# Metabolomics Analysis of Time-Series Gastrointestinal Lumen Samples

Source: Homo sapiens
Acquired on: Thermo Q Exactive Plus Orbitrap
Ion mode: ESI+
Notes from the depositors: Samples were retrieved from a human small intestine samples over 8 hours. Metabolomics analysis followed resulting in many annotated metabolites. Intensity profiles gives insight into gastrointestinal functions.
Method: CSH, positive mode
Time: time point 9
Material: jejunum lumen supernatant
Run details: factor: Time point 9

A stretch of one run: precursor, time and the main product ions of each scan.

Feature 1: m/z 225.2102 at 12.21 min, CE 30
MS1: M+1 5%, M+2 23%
Mass: 88.1124,100.1124,102.1281
Int.: 152,56,999

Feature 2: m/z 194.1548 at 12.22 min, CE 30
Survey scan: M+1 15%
Mass: 98.0603,194.1547
Int.: 10,999

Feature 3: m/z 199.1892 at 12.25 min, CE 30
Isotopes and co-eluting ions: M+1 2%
Mass: 74.0967,80.9480,83.0856,111.1176,199.1894
Int.: 8,6,6,6,999

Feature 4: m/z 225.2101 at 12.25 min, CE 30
Mass: 88.1124,100.1126,102.1281
Int.: 165,49,999

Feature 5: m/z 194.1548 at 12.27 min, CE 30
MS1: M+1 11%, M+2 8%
Mass: 98.0604,194.1547
Int.: 11,999

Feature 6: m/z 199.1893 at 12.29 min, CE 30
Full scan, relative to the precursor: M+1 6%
Mass: 74.0966,80.9481,83.0858,111.1168,199.1895
Int.: 10,7,8,8,999

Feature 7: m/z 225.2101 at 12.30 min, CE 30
Mass: 88.1124,100.1123,102.1281
Int.: 151,50,999

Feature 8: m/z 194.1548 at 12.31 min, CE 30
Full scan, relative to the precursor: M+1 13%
Mass: 98.0603,194.1547
Int.: 11,999

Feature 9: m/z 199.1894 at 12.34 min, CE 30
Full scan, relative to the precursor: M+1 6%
Mass: 74.0967,199.1895
Int.: 10,999

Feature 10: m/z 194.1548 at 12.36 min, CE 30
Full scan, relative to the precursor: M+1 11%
Mass: 98.0603,194.1547
Int.: 11,999

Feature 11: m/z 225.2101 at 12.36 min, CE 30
Mass: 88.1124,100.1122,102.1281
Int.: 150,39,999

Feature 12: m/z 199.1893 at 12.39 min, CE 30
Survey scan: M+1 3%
Mass: 74.0966,100.0760,111.1176,199.1894
Int.: 9,6,6,999

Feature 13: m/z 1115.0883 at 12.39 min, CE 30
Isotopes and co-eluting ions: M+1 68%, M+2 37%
Mass: 71.0858,88.1124
Int.: 23,999

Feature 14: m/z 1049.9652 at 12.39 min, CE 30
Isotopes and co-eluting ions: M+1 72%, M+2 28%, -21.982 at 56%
Mass: 304.1951,637.6277,681.6200,1049.9644
Int.: 10,93,71,999

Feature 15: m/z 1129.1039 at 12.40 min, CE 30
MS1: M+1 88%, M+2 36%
Mass: 85.1015,102.1281
Int.: 48,999

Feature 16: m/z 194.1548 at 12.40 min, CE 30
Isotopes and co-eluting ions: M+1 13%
Mass: 194.0101,194.1546
Int.: 9,999

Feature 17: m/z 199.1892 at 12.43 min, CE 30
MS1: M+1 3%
Mass: 74.0967,83.0857,84.0890,199.1894
Int.: 10,7,6,999

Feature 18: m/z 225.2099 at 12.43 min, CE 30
Mass: 88.1124,100.1123,102.1281
Int.: 164,37,999

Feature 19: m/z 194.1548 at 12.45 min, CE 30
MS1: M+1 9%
Mass: 98.0602,194.1547
Int.: 10,999

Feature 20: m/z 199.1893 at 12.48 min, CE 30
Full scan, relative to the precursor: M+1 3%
Mass: 74.0968,111.1172,199.1894
Int.: 11,6,999

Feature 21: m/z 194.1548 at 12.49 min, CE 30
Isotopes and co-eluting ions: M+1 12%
Mass: 98.0604,194.1547
Int.: 11,999

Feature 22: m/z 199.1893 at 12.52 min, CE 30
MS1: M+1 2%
Mass: 74.0966,83.0857,111.1173,199.1894
Int.: 10,7,7,999

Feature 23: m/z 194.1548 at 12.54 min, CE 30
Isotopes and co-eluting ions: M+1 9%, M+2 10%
Mass: 98.0603,194.1547
Int.: 10,999

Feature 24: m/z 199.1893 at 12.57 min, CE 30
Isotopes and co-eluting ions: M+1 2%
Mass: 74.0965,199.1895
Int.: 9,999

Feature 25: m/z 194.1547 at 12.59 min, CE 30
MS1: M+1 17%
Mass: 98.0603,194.1547
Int.: 9,999

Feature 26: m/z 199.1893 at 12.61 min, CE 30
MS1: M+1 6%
Mass: 74.0965,111.1172,199.1894
Int.: 8,7,999

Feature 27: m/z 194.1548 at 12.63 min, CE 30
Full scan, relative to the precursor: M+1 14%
Mass: 98.0604,194.1547
Int.: 9,999

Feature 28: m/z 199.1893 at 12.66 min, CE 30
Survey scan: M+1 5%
Mass: 74.0966,199.1894
Int.: 10,999

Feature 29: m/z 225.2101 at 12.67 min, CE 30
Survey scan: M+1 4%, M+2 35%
Mass: 88.1124,100.1125,102.1281
Int.: 185,23,999

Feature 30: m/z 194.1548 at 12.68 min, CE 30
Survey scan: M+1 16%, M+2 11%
Mass: 98.0605,194.1547
Int.: 9,999
